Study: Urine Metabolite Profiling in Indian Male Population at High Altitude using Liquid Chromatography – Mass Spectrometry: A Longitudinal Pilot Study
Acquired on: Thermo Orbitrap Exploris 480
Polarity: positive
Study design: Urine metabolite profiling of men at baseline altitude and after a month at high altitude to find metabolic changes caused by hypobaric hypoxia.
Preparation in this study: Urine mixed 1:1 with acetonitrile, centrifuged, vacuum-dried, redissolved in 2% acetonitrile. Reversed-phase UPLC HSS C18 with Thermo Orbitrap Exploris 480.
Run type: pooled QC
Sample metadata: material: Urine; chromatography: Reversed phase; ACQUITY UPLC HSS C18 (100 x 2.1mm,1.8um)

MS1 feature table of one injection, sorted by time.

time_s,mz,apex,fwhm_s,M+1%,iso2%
116,148.0393,5.6e6,5,13,-
116,205.0529,4.1e6,8,-,-
117,271.2017,6.8e6,7,24,-
117,285.1808,3.8e6,12,-,-
117,488.2352,2.4e6,6,-,-
118,121.0720,1.6e7,10,-,-
118,115.0700,6.5e6,7,-,-
119,144.0655,8.5e6,34,8,9
119,241.1184,7.5e6,7,10,-
119,240.1343,4.5e6,7,-,-
119,218.1023,4.2e6,9,16,-
119,240.0841,3.7e6,6,-,-
119,161.0921,2.5e6,11,-,-
120,129.0546,6.2e6,27,-,-
121,286.1285,2.1e7,7,15,-
121,146.0812,6.8e6,5,-,-
121,204.0655,4.3e6,7,-,-
121,183.1127,4.2e6,4,-,-
121,217.1547,4.1e6,19,-,-
121,141.0658,3.7e6,18,-,-
121,277.1295,2.7e6,7,-,-
122,160.0757,1.5e7,7,12,-
122,221.0921,5.2e6,9,10,-
122,182.0668,3.1e6,4,-,-
122,262.0922,2.7e6,10,-,-
123,187.1077,1.8e7,6,10,-
123,170.0812,8.7e6,7,-,-
123,202.0531,3.2e6,3,-,-
123,180.1018,3.1e6,5,-,-
123,169.0971,2.8e6,22,-,-
123,408.1799,2.7e6,5,-,-
124,549.1164,1.9e7,5,22,-
124,258.0197,1.6e7,7,10,7
124,396.1589,5.7e6,5,-,-
124,177.1022,5.2e6,6,-,-
124,130.0525,3.3e6,6,-,-
124,394.1345,2.7e6,7,24,-
125,152.0318,1.7e7,6,6,-
125,461.1024,1.5e7,6,15,8
125,112.0393,1.4e7,7,5,24
125,178.0532,8.8e6,8,-,-
125,477.0674,6.2e6,6,21,-
125,516.2189,5.5e6,6,23,-
125,160.0427,5.2e6,8,-,-
125,168.0057,4.6e6,7,-,-
125,202.0532,4.3e6,4,-,-
125,493.0398,4.1e6,6,-,-
125,464.2062,3.8e6,5,16,-
125,333.1227,3.7e6,8,-,-
125,265.1217,3.4e6,8,-,-
125,142.0321,3.0e6,7,-,-
125,206.1023,2.8e6,11,-,-
125,514.2032,2.8e6,5,-,-
125,169.1335,2.7e6,7,-,-
126,657.1549,2.2e7,5,25,6
126,131.0532,2.1e7,5,12,-
126,184.0426,4.4e6,7,-,-
126,208.1002,4.1e6,7,-,-
126,334.1132,3.7e6,10,20,-
126,548.1877,2.7e6,6,-,-
127,307.1223,2.3e7,7,16,-
127,151.0753,9.2e6,8,-,-
127,150.0913,5.1e6,6,-,-
127,836.2577,4.1e6,5,42,-
127,617.2296,4.0e6,6,22,-
127,387.1587,3.5e6,5,-,-
127,547.1591,3.0e6,7,-,-
127,168.1019,2.8e6,8,-,-
128,454.1821,5.5e6,8,19,-
129,121.0720,1.7e7,9,-,-
129,130.0862,5.8e6,8,-,-
129,388.1181,4.3e6,14,-,-
129,299.1601,3.0e6,14,-,-
129,316.0961,2.6e6,6,33,-
130,180.0880,1.7e7,8,8,-
130,110.0600,1.6e7,6,-,-
130,146.0812,1.3e7,15,-,-
130,465.1867,4.5e6,6,20,-
130,495.1973,4.3e6,8,36,-
130,112.0757,3.7e6,8,-,-
130,218.0482,2.6e6,7,-,-
130,226.3729,2.6e6,21,-,-
131,160.0968,2.0e7,8,7,-
131,139.0502,1.9e7,6,5,-
131,677.1799,1.3e7,14,35,10
131,672.2242,1.1e7,10,29,6
131,598.1877,1.0e7,6,23,-
131,282.1447,3.3e6,7,-,-
131,157.0971,3.2e6,9,-,-
132,351.0880,6.9e6,17,16,-
132,167.0562,6.3e6,3,-,-
132,389.1548,4.0e6,14,17,-
132,248.0587,3.8e6,6,-,-
132,417.1504,3.2e6,13,-,-
132,575.1538,2.6e6,6,36,-
132,403.1348,2.4e6,13,-,-
133,110.0600,1.6e7,10,6,-
133,373.1607,8.6e6,12,15,-
133,252.0901,4.0e6,22,-,-
133,479.1662,2.9e6,10,-,-
